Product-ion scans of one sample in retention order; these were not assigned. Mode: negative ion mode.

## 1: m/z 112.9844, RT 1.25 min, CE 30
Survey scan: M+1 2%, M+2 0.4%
68.9944:1000, 112.9844:39

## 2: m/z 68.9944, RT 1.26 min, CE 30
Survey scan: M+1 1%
68.9944:1000

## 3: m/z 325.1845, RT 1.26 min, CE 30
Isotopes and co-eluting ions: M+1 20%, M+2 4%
325.1843:1000, 184.0193:15, 183.0113:8

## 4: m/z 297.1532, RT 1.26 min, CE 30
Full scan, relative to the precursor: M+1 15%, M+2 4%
297.1530:1000, 183.0115:54

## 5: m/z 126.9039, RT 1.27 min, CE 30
126.9040:1000, 127.0389:26, 126.9262:13, 126.8760:9

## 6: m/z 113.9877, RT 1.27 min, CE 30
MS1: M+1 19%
68.9944:1000, 69.9978:950, 113.9880:79

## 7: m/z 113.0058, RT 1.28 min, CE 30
68.9944:1000

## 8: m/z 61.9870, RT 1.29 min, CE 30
61.9870:1000

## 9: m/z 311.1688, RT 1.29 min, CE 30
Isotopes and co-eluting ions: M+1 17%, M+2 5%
311.1691:1000, 184.0198:20, 183.0123:9, 265.1602:5

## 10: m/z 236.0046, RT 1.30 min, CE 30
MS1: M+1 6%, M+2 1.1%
61.9870:1000, 214.0396:33

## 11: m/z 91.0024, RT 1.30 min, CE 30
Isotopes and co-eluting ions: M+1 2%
74.8314:1000, 54.7816:938, 65.7353:928, 68.4519:909, 65.4812:847

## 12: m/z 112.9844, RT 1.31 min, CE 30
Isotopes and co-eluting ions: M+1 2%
68.9944:1000, 112.9846:41

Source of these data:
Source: Arabidopsis thaliana
MS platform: Thermo Q Exactive HF hybrid Orbitrap
This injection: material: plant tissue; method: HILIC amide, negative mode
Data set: Arabidopsis Nit1 knockout metabolomics
Repository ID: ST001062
